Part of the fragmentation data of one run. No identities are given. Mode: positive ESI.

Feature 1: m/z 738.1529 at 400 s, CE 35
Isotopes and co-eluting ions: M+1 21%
peak_mz & abundance [%] \\
264.1705 & 9 \\
276.1516 & 19 \\
293.9104 & 33 \\
305.8892 & 14 \\
318.2592 & 7 \\
361.9224 & 5 \\
395.9250 & 89 \\
414.0230 & 56 \\
430.1344 & 9 \\
455.7329 & 45 \\
501.0229 & 8 \\
515.5715 & 9 \\
539.8755 & 6 \\
557.9996 & 39 \\
575.1255 & 21 \\
575.8843 & 100 \\
590.1768 & 6 \\
632.9487 & 14 \\
670.0568 & 16 \\
681.1058 & 13 \\
720.3149 & 10 \\
723.2905 & 5 \\

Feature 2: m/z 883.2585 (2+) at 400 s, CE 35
peak_mz & abundance [%] \\
712.1014 & 100 \\
720.9982 & 59 \\
763.0952 & 35 \\

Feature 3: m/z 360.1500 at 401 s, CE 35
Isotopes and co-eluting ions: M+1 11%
peak_mz & abundance [%] \\
127.1681 & 3 \\
145.0647 & 3 \\
162.9178 & 3 \\
180.1163 & 4 \\
198.0438 & 4 \\
258.8267 & 3 \\
276.9319 & 3 \\
289.0012 & 15 \\
306.7723 & 11 \\
324.7236 & 100 \\
342.8012 & 55 \\

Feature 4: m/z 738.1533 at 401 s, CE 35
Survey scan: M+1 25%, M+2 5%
peak_mz & abundance [%] \\
275.2919 & 33 \\
294.1474 & 36 \\
335.8115 & 28 \\
341.0013 & 30 \\
355.2462 & 13 \\
366.1830 & 37 \\
370.9100 & 39 \\
395.2094 & 23 \\
413.9313 & 76 \\
430.1520 & 18 \\
455.9385 & 71 \\
463.2434 & 26 \\
485.0428 & 34 \\
498.3543 & 19 \\
515.9287 & 56 \\
526.5389 & 15 \\
544.4420 & 17 \\
556.7630 & 23 \\
558.1003 & 22 \\
575.8537 & 79 \\
648.0714 & 15 \\
723.3725 & 100 \\

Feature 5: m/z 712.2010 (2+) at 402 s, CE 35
peak_mz & abundance [%] \\
288.9855 & 11 \\
324.4921 & 3 \\
370.0858 & 37 \\
397.0428 & 5 \\
459.4823 & 3 \\
460.0978 & 5 \\
486.8088 & 3 \\
516.9952 & 3 \\
540.4009 & 25 \\
541.0099 & 100 \\
559.1211 & 3 \\
576.8619 & 10 \\
622.0164 & 4 \\
738.2376 & 2 \\
739.0491 & 26 \\

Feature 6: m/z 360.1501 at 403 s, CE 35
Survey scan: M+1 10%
peak_mz & abundance [%] \\
127.0882 & 5 \\
144.9348 & 4 \\
163.0587 & 5 \\
180.2017 & 6 \\
198.0786 & 5 \\
258.8724 & 4 \\
276.3158 & 3 \\
276.9571 & 4 \\
288.9506 & 16 \\
306.1079 & 4 \\
306.9352 & 12 \\
323.9315 & 10 \\
324.7465 & 100 \\
342.0994 & 12 \\
342.9079 & 54 \\

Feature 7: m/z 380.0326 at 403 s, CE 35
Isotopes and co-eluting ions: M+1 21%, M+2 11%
peak_mz & abundance [%] \\
310.1731 & 3 \\
311.8976 & 100 \\

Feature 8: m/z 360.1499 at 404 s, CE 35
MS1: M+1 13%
peak_mz & abundance [%] \\
127.0768 & 5 \\
144.9800 & 6 \\
162.9338 & 7 \\
180.0425 & 6 \\
198.1528 & 7 \\
258.8686 & 6 \\
276.7013 & 5 \\
289.0775 & 20 \\
307.0847 & 15 \\
324.3039 & 39 \\
324.9308 & 100 \\
342.1512 & 18 \\
342.8359 & 68 \\

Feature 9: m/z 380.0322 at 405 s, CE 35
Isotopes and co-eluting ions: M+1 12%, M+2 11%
peak_mz & abundance [%] \\
311.9308 & 100 \\

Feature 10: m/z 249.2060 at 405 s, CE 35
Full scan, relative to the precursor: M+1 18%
peak_mz & abundance [%] \\
86.0994 & 3 \\
101.0674 & 6 \\
115.0762 & 38 \\
117.0698 & 16 \\
159.1027 & 3 \\
173.1781 & 100 \\
175.0014 & 10 \\
185.0006 & 2 \\
203.0950 & 3 \\
205.1279 & 11 \\
206.1508 & 3 \\
213.0784 & 5 \\
221.0652 & 5 \\
223.0995 & 2 \\
231.1082 & 30 \\
232.1287 & 2 \\
240.0102 & 4 \\

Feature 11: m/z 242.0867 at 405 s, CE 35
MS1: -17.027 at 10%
peak_mz & abundance [%] \\
178.1450 & 2 \\
189.0001 & 13 \\
206.2231 & 7 \\
207.0230 & 11 \\
210.0958 & 2 \\
223.9861 & 100 \\
224.8463 & 34 \\
233.1649 & 2 \\

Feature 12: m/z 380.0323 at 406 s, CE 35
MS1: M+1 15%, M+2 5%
peak_mz & abundance [%] \\
310.1048 & 3 \\
311.3154 & 17 \\
312.0029 & 100 \\

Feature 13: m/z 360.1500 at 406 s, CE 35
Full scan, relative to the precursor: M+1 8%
peak_mz & abundance [%] \\
127.0715 & 6 \\
144.9706 & 3 \\
163.0054 & 4 \\
180.1343 & 7 \\
198.0742 & 4 \\
258.9843 & 4 \\
288.3195 & 3 \\
288.9887 & 16 \\
299.7338 & 2 \\
306.7673 & 15 \\
315.1075 & 3 \\
323.9971 & 8 \\
324.8239 & 100 \\
341.3391 & 5 \\
342.2414 & 16 \\
342.9514 & 49 \\

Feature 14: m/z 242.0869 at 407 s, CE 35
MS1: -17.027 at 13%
peak_mz & abundance [%] \\
188.9535 & 17 \\
206.0323 & 2 \\
206.8165 & 16 \\
223.9622 & 100 \\
224.8638 & 38 \\

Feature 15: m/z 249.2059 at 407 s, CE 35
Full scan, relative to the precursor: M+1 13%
peak_mz & abundance [%] \\
100.9057 & 3 \\
115.0751 & 39 \\
116.9716 & 18 \\
134.0866 & 2 \\
148.1313 & 16 \\
153.0033 & 2 \\
173.0918 & 100 \\
175.0405 & 15 \\
185.1642 & 5 \\
190.0752 & 2 \\
190.9945 & 3 \\
193.0339 & 5 \\
203.1099 & 8 \\
205.1500 & 31 \\
206.2064 & 7 \\
207.9548 & 4 \\
213.1531 & 10 \\
214.1109 & 2 \\
220.9199 & 11 \\
223.0211 & 3 \\
231.0135 & 92 \\
232.0435 & 9 \\

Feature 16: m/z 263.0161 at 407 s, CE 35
peak_mz & abundance [%] \\
116.0582 & 2 \\
148.1554 & 8 \\
185.0960 & 8 \\
187.1190 & 5 \\
199.0154 & 4 \\
203.0899 & 9 \\
217.2057 & 13 \\
227.1384 & 23 \\
228.1676 & 12 \\
235.0741 & 3 \\
245.1682 & 100 \\
246.2717 & 6 \\

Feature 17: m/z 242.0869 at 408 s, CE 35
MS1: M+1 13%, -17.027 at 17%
peak_mz & abundance [%] \\
189.0171 & 15 \\
196.1380 & 2 \\
206.9980 & 13 \\
223.9975 & 100 \\
224.9905 & 39 \\

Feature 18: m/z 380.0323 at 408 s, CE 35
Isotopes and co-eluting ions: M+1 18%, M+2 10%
peak_mz & abundance [%] \\
311.2629 & 11 \\
311.9586 & 100 \\

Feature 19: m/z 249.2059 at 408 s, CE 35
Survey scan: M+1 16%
peak_mz & abundance [%] \\
115.0324 & 31 \\
117.0302 & 13 \\
148.1245 & 7 \\
170.1093 & 2 \\
173.1200 & 100 \\
175.1342 & 6 \\
205.1280 & 3 \\
213.1759 & 3 \\
231.0929 & 31 \\
232.0440 & 2 \\

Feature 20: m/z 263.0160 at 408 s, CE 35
peak_mz & abundance [%] \\
129.0826 & 4 \\
147.1887 & 10 \\
185.0127 & 8 \\
186.9942 & 5 \\
191.1424 & 3 \\
198.9574 & 3 \\
202.9652 & 7 \\
207.2366 & 3 \\
209.0488 & 5 \\
217.0119 & 11 \\
227.0180 & 30 \\
227.9878 & 11 \\
235.0684 & 2 \\
244.2157 & 7 \\
245.1446 & 100 \\
246.0942 & 3 \\

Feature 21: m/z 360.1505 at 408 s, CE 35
peak_mz & abundance [%] \\
127.1135 & 6 \\
145.0187 & 6 \\
163.0484 & 6 \\
180.2018 & 5 \\
189.1541 & 4 \\
198.0364 & 8 \\
226.8571 & 2 \\
262.1329 & 3 \\
270.1603 & 3 \\
276.7307 & 4 \\
288.9935 & 13 \\
306.2974 & 6 \\
306.9028 & 12 \\
314.0307 & 5 \\
315.2358 & 3 \\
322.9448 & 7 \\
324.7504 & 100 \\
341.7747 & 17 \\
342.8789 & 67 \\
350.6661 & 8 \\
351.6501 & 3 \\

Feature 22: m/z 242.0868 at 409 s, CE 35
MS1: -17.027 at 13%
peak_mz & abundance [%] \\
188.9871 & 11 \\
206.9290 & 11 \\
224.0493 & 100 \\
224.8852 & 42 \\

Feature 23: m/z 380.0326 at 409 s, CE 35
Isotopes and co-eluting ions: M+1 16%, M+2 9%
peak_mz & abundance [%] \\
311.9156 & 100 \\

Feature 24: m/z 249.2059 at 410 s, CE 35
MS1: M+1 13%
peak_mz & abundance [%] \\
101.0390 & 8 \\
115.0143 & 30 \\
117.1140 & 12 \\
159.1040 & 2 \\
170.0804 & 8 \\
173.1009 & 100 \\
175.1327 & 9 \\
191.0504 & 2 \\
203.1697 & 7 \\
205.0584 & 4 \\
213.1486 & 6 \\
221.0589 & 3 \\
223.1097 & 2 \\
231.0255 & 72 \\
231.9072 & 3 \\

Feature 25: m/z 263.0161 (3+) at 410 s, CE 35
peak_mz & abundance [%] \\
84.2146 & 4 \\
129.4629 & 4 \\
130.1881 & 10 \\
147.1676 & 22 \\
148.0757 & 4 \\
182.2700 & 3 \\
185.0964 & 7 \\
186.9987 & 5 \\
189.1708 & 4 \\
199.1415 & 5 \\
201.1714 & 3 \\
203.0123 & 6 \\
204.1490 & 3 \\
209.1459 & 11 \\
217.1947 & 13 \\
227.2004 & 17 \\
228.0640 & 8 \\
235.0978 & 4 \\
242.6822 & 3 \\
245.0351 & 100 \\
246.1557 & 7 \\
254.2809 & 3 \\

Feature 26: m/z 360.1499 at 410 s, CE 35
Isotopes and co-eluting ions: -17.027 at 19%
peak_mz & abundance [%] \\
119.1062 & 12 \\
136.0730 & 18 \\
145.1339 & 20 \\
163.0452 & 11 \\
180.1223 & 22 \\
198.0359 & 9 \\
246.1989 & 7 \\
283.0227 & 9 \\
289.0641 & 13 \\
300.1397 & 13 \\
306.1207 & 12 \\
306.8338 & 18 \\
313.9566 & 10 \\
315.3173 & 7 \\
316.3599 & 6 \\
324.0790 & 48 \\
324.9518 & 100 \\
330.0195 & 9 \\
341.3231 & 15 \\
342.2183 & 43 \\
343.0269 & 56 \\
350.3249 & 9 \\

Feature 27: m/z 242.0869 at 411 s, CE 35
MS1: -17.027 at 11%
peak_mz & abundance [%] \\
189.0437 & 13 \\
196.1793 & 4 \\
197.8915 & 3 \\
206.2038 & 3 \\
206.9675 & 15 \\
210.1156 & 3 \\
224.0939 & 100 \\
225.0369 & 41 \\

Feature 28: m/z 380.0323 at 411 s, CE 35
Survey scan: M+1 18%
peak_mz & abundance [%] \\
311.8892 & 100 \\

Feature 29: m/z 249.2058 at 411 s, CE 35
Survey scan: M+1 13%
peak_mz & abundance [%] \\
101.0621 & 7 \\
115.0766 & 33 \\
117.1154 & 13 \\
130.0931 & 2 \\
132.9052 & 2 \\
148.0635 & 17 \\
159.1546 & 4 \\
170.1427 & 4 \\
173.0550 & 100 \\
175.1365 & 6 \\
202.9864 & 4 \\
204.9852 & 3 \\
213.0176 & 4 \\
231.0626 & 41 \\

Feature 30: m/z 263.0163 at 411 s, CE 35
peak_mz & abundance [%] \\
115.0776 & 3 \\
129.1232 & 10 \\
130.1283 & 43 \\
134.0874 & 4 \\
137.0216 & 3 \\
147.0856 & 70 \\
161.0695 & 4 \\
179.2040 & 5 \\
184.9841 & 13 \\
187.1747 & 8 \\
199.1826 & 6 \\
203.0367 & 11 \\
209.0837 & 19 \\
216.9995 & 57 \\
221.1204 & 3 \\
227.0839 & 81 \\
228.1394 & 18 \\
231.0712 & 3 \\
233.0563 & 4 \\
234.1375 & 3 \\
245.1392 & 100 \\
246.0489 & 8 \\

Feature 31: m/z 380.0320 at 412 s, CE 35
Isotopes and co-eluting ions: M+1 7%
peak_mz & abundance [%] \\
311.9187 & 100 \\

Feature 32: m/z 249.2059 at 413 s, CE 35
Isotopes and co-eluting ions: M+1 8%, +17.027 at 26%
peak_mz & abundance [%] \\
100.9197 & 7 \\
114.9909 & 35 \\
133.0106 & 3 \\
148.1889 & 11 \\
159.1375 & 6 \\
170.1797 & 4 \\
173.1369 & 100 \\
174.9107 & 7 \\
203.1468 & 5 \\
205.1286 & 3 \\
213.1332 & 3 \\
231.0634 & 43 \\

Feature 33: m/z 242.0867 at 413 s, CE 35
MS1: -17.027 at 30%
peak_mz & abundance [%] \\
152.0701 & 4 \\
157.1178 & 13 \\
170.2028 & 8 \\
176.1163 & 10 \\
182.0648 & 18 \\
185.1783 & 39 \\
189.1169 & 11 \\
196.1831 & 22 \\
196.8913 & 4 \\
198.0635 & 8 \\
200.1300 & 6 \\
201.1586 & 20 \\
203.9743 & 5 \\
206.8024 & 13 \\
209.8546 & 25 \\
212.1198 & 23 \\
213.1599 & 4 \\
214.1044 & 6 \\
221.0243 & 14 \\
224.0432 & 100 \\
224.9450 & 33 \\
233.1700 & 5 \\

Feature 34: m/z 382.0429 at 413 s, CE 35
peak_mz & abundance [%] \\
292.0363 & 2 \\
293.9276 & 9 \\
311.9622 & 2 \\
313.1611 & 11 \\
313.9795 & 100 \\
363.9589 & 10 \\

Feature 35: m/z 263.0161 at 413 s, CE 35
peak_mz & abundance [%] \\
114.9975 & 2 \\
116.1080 & 4 \\
129.0960 & 14 \\
130.1536 & 17 \\
134.0719 & 3 \\
147.0790 & 53 \\
148.0638 & 8 \\
185.1146 & 11 \\
199.0702 & 10 \\
203.1825 & 14 \\
204.1209 & 3 \\
209.2289 & 8 \\
217.1765 & 37 \\
219.0944 & 2 \\
221.0581 & 2 \\
226.9707 & 41 \\
228.1253 & 28 \\
229.2253 & 2 \\
244.9457 & 100 \\
246.0224 & 15 \\

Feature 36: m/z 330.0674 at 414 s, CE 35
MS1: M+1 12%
peak_mz & abundance [%] \\
136.0680 & 11 \\
147.1884 & 11 \\
154.9391 & 12 \\
167.1179 & 18 \\
168.1804 & 60 \\
169.1492 & 16 \\
182.1022 & 13 \\
197.0998 & 13 \\
213.9758 & 20 \\
217.1256 & 14 \\
226.2481 & 12 \\
229.2176 & 11 \\
232.1309 & 53 \\
239.9195 & 71 \\
241.2140 & 15 \\
248.1017 & 18 \\
264.7648 & 10 \\
270.1515 & 21 \\
274.1359 & 11 \\
293.7639 & 18 \\
297.9405 & 22 \\
312.2027 & 100 \\

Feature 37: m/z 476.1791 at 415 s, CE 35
peak_mz & abundance [%] \\
160.1004 & 3 \\
178.0971 & 100 \\
440.1121 & 3 \\
457.2303 & 3 \\
458.1992 & 4 \\

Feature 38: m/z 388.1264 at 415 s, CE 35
peak_mz & abundance [%] \\
119.0069 & 15 \\
129.1346 & 8 \\
135.0792 & 36 \\
151.0077 & 7 \\
175.1284 & 22 \\
214.0054 & 6 \\
226.0911 & 57 \\
242.2245 & 5 \\
258.0383 & 5 \\
290.1051 & 7 \\
291.2867 & 5 \\
298.0673 & 8 \\
329.2659 & 5 \\
334.1852 & 12 \\
344.2582 & 12 \\
352.0112 & 20 \\
353.3579 & 25 \\
359.3514 & 8 \\
368.9218 & 5 \\
370.1282 & 100 \\
371.1943 & 81 \\
378.8824 & 4 \\

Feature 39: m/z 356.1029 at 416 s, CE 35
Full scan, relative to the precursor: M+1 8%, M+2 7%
peak_mz & abundance [%] \\
160.1685 & 7 \\
176.1206 & 4 \\
178.0433 & 100 \\
179.1178 & 31 \\
194.1918 & 6 \\

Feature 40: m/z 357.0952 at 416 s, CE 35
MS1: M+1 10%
peak_mz & abundance [%] \\
118.1535 & 3 \\
132.1427 & 3 \\
160.0918 & 29 \\
162.1502 & 3 \\
176.1163 & 15 \\
178.0208 & 100 \\
179.2172 & 10 \\
180.1153 & 94 \\
194.1098 & 20 \\
195.2080 & 4 \\
269.0263 & 3 \\
321.1662 & 2 \\
338.0544 & 9 \\
339.1288 & 24 \\

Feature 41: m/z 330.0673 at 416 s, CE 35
peak_mz & abundance [%] \\
126.1293 & 7 \\
126.9878 & 8 \\
136.1768 & 18 \\
148.0866 & 15 \\
151.0773 & 17 \\
157.1225 & 12 \\
168.1482 & 8 \\
177.1662 & 13 \\
193.1116 & 5 \\
193.9909 & 13 \\
210.0324 & 18 \\
239.9757 & 100 \\
257.9976 & 7 \\
261.0614 & 5 \\
265.9633 & 21 \\
268.1965 & 6 \\
269.1505 & 7 \\
272.1188 & 40 \\
284.0823 & 13 \\
286.0855 & 6 \\
294.3651 & 6 \\
312.0436 & 90 \\

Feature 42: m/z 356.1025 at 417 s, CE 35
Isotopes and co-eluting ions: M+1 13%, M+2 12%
peak_mz & abundance [%] \\
117.1520 & 5 \\
118.1385 & 7 \\
132.1414 & 4 \\
148.0912 & 3 \\
160.1545 & 53 \\
161.0429 & 3 \\
176.1738 & 34 \\
178.0538 & 100 \\
179.1201 & 76 \\
194.1424 & 42 \\
267.0337 & 5 \\
338.1242 & 16 \\

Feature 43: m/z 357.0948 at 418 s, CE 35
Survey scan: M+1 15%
peak_mz & abundance [%] \\
117.0623 & 10 \\
132.0627 & 3 \\
133.0899 & 3 \\
145.1708 & 2 \\
160.1542 & 100 \\
161.1144 & 18 \\
162.0259 & 3 \\
176.0776 & 45 \\
177.0503 & 15 \\
178.0737 & 81 \\
179.1880 & 14 \\
180.0854 & 93 \\
194.0486 & 85 \\
195.0909 & 21 \\
267.0085 & 4 \\
269.1151 & 11 \\
312.1477 & 4 \\
320.2228 & 3 \\
320.9859 & 3 \\
338.2795 & 17 \\
338.9594 & 36 \\
343.2822 & 2 \\

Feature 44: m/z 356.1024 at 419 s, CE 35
peak_mz & abundance [%] \\
105.1386 & 2 \\
115.0415 & 2 \\
117.1109 & 8 \\
118.0819 & 19 \\
119.1261 & 3 \\
133.1674 & 3 \\
145.0278 & 5 \\
148.0961 & 8 \\
155.9207 & 2 \\
160.1571 & 100 \\
166.1344 & 2 \\
176.0507 & 83 \\
178.0499 & 67 \\
179.1176 & 51 \\
194.1301 & 93 \\
227.0511 & 3 \\
267.0541 & 4 \\
268.1830 & 7 \\
320.2941 & 2 \\
338.1522 & 34 \\

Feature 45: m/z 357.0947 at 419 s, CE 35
peak_mz & abundance [%] \\
119.1260 & 3 \\
133.0819 & 5 \\
148.1343 & 13 \\
160.0716 & 99 \\
161.1510 & 9 \\
176.0793 & 75 \\
177.0679 & 5 \\
178.0422 & 90 \\
179.0303 & 16 \\
180.1043 & 74 \\
194.1062 & 100 \\
195.1914 & 11 \\
266.1031 & 3 \\
267.2571 & 3 \\
268.0695 & 7 \\
269.0499 & 10 \\
285.9836 & 2 \\
311.0632 & 2 \\
311.8678 & 2 \\
320.2416 & 4 \\
338.2283 & 37 \\
339.1509 & 37 \\

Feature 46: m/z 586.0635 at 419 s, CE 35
peak_mz & abundance [%] \\
229.0781 & 7 \\
318.9551 & 18 \\
372.2925 & 3 \\
407.9274 & 18 \\
408.9291 & 100 \\
451.9047 & 6 \\
496.8275 & 3 \\
541.3408 & 2 \\
568.0087 & 4 \\

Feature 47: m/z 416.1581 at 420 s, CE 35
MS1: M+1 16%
peak_mz & abundance [%] \\
216.2113 & 22 \\
217.2271 & 42 \\
254.1422 & 18 \\
271.3264 & 100 \\
283.2443 & 14 \\
301.3170 & 14 \\
302.0272 & 20 \\
309.3268 & 18 \\
325.9702 & 22 \\
327.9597 & 42 \\
328.8792 & 17 \\
339.0289 & 13 \\
343.3593 & 14 \\
345.7905 & 22 \\
349.1808 & 18 \\
363.9740 & 15 \\
368.1611 & 12 \\
370.3741 & 17 \\
375.1008 & 10 \\
384.2486 & 30 \\
388.1022 & 10 \\
397.8308 & 28 \\

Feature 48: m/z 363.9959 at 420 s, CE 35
peak_mz & abundance [%] \\
152.0673 & 9 \\
186.1098 & 7 \\
211.8549 & 4 \\
230.0082 & 16 \\
243.1432 & 4 \\
256.0477 & 8 \\
271.7699 & 4 \\
274.0104 & 100 \\
289.3581 & 5 \\
290.2051 & 4 \\
298.1366 & 9 \\
299.3706 & 10 \\
301.9698 & 23 \\
304.0146 & 55 \\
316.0601 & 6 \\
317.8624 & 5 \\
319.1580 & 6 \\
319.9924 & 83 \\
329.1832 & 19 \\
333.9789 & 9 \\
346.0474 & 85 \\
347.1863 & 34 \\

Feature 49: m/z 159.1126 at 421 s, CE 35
peak_mz & abundance [%] \\
99.0498 & 3 \\
101.9411 & 13 \\
113.0164 & 16 \\
113.9729 & 6 \\
114.9994 & 87 \\
128.9755 & 16 \\
131.0176 & 33 \\
141.1414 & 100 \\
148.9790 & 7 \\

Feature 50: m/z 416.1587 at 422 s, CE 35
peak_mz & abundance [%] \\
195.1342 & 7 \\
227.1720 & 10 \\
253.1970 & 7 \\
254.0900 & 13 \\
297.2715 & 10 \\
302.3455 & 22 \\
326.1283 & 17 \\
327.1875 & 35 \\
328.0986 & 25 \\
334.8720 & 21 \\
340.2780 & 10 \\
341.3500 & 9 \\
348.1138 & 18 \\
349.3058 & 16 \\
352.1204 & 21 \\
354.0104 & 22 \\
357.4074 & 26 \\
370.7282 & 33 \\
380.1600 & 19 \\
387.7457 & 8 \\
397.0825 & 11 \\
398.1372 & 100 \\

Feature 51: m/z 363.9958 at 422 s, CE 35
peak_mz & abundance [%] \\
152.1967 & 5 \\
186.0633 & 3 \\
212.0097 & 3 \\
229.9491 & 10 \\
231.1116 & 3 \\
255.9510 & 12 \\
258.1092 & 4 \\
273.9680 & 57 \\
283.1583 & 2 \\
298.1927 & 4 \\
299.2404 & 5 \\
300.2792 & 4 \\
302.0318 & 12 \\
304.0165 & 38 \\
315.9812 & 8 \\
317.9125 & 6 \\
320.0346 & 100 \\
328.2043 & 6 \\
329.1415 & 6 \\
334.2355 & 4 \\
346.0761 & 22 \\
347.0620 & 13 \\

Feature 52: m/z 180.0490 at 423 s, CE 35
peak_mz & abundance [%] \\
88.0357 & 100 \\
90.0549 & 5 \\
162.0240 & 16 \\

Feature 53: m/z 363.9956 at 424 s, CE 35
peak_mz & abundance [%] \\
152.1613 & 3 \\
186.0700 & 3 \\
211.9882 & 3 \\
230.0551 & 9 \\
240.0995 & 3 \\
248.0243 & 3 \\
255.9200 & 10 \\
257.9947 & 3 \\
273.9875 & 48 \\
298.0435 & 3 \\
299.3383 & 2 \\
300.1905 & 3 \\
301.8961 & 12 \\
303.9664 & 36 \\
315.9183 & 3 \\
317.9922 & 6 \\
319.3566 & 6 \\
320.0330 & 100 \\
329.0316 & 6 \\
333.9675 & 7 \\
346.0380 & 24 \\
347.0674 & 6 \\

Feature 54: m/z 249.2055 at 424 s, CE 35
peak_mz & abundance [%] \\
101.1346 & 7 \\
115.0607 & 37 \\
117.1448 & 20 \\
132.8710 & 2 \\
173.1751 & 100 \\
174.9660 & 8 \\
187.0082 & 3 \\
203.0551 & 8 \\
205.1181 & 8 \\
221.1192 & 3 \\
230.9431 & 18 \\
231.9571 & 2 \\
240.2255 & 2 \\

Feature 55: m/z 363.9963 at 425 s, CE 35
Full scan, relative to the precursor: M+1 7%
peak_mz & abundance [%] \\
152.1155 & 4 \\
186.0942 & 3 \\
211.8579 & 2 \\
213.9010 & 5 \\
230.0325 & 12 \\
248.2394 & 2 \\
255.9479 & 10 \\
257.8549 & 4 \\
273.9988 & 35 \\
283.9748 & 3 \\
302.0830 & 12 \\
304.0247 & 32 \\
305.9738 & 3 \\
315.8825 & 6 \\
317.8576 & 4 \\
320.0184 & 100 \\
328.1391 & 2 \\
329.1855 & 5 \\
334.0514 & 5 \\
345.3082 & 4 \\
346.0120 & 17 \\
347.0581 & 5 \\

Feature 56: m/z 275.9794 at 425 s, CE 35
peak_mz & abundance [%] \\
142.0757 & 4 \\
147.1784 & 19 \\
169.9082 & 5 \\
178.1011 & 3 \\
185.9511 & 41 \\
188.8725 & 5 \\
201.1407 & 3 \\
203.0392 & 32 \\
204.0521 & 38 \\
213.9602 & 32 \\
215.1572 & 5 \\
216.0696 & 8 \\
227.2228 & 3 \\
229.9543 & 100 \\
240.0483 & 7 \\
245.0485 & 6 \\
246.0528 & 22 \\
248.1239 & 18 \\
253.7962 & 5 \\
257.1168 & 19 \\
258.0065 & 84 \\
267.2160 & 4 \\

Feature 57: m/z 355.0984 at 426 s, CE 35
peak_mz & abundance [%] \\
264.8968 & 2 \\
267.0038 & 100 \\
284.9862 & 17 \\
310.0874 & 3 \\
336.9841 & 9 \\
339.1066 & 5 \\

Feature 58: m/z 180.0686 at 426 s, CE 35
peak_mz & abundance [%] \\
88.1197 & 100 \\
90.1217 & 3 \\
162.0193 & 11 \\

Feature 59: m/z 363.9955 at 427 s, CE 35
peak_mz & abundance [%] \\
152.1419 & 4 \\
186.0419 & 3 \\
211.9581 & 3 \\
229.9104 & 10 \\
239.8861 & 2 \\
255.9171 & 7 \\
257.9986 & 6 \\
273.9498 & 32 \\
288.9897 & 2 \\
299.1832 & 2 \\
302.0551 & 11 \\
303.9336 & 34 \\
305.8511 & 3 \\
315.9368 & 5 \\
318.0024 & 4 \\
319.9408 & 100 \\
328.1326 & 2 \\
329.0457 & 5 \\
334.0575 & 11 \\
345.4185 & 3 \\
346.0460 & 19 \\
347.0490 & 3 \\

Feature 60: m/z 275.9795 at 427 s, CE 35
peak_mz & abundance [%] \\
113.9760 & 3 \\
147.1618 & 26 \\
175.2059 & 5 \\
176.1656 & 3 \\
186.0643 & 22 \\
197.2169 & 4 \\
201.1611 & 7 \\
202.1390 & 6 \\
204.0223 & 76 \\
212.0681 & 13 \\
213.2312 & 9 \\
214.0258 & 29 \\
216.1222 & 8 \\
217.9267 & 4 \\
229.0329 & 3 \\
230.0219 & 100 \\
232.1169 & 8 \\
240.0389 & 3 \\
247.0585 & 4 \\
248.1662 & 12 \\
257.7710 & 70 \\
267.1034 & 4 \\

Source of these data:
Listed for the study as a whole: Allium tuberosum, Allium fistulosum x Allium tuberosum, Allium fistulosum, blank sample
Acquired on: LTQ-FT (Thermo Fisher Scientific)
Sample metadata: tissue: leaf; cultivar: Nissatonegi; organism: Allium fistulosum
Title: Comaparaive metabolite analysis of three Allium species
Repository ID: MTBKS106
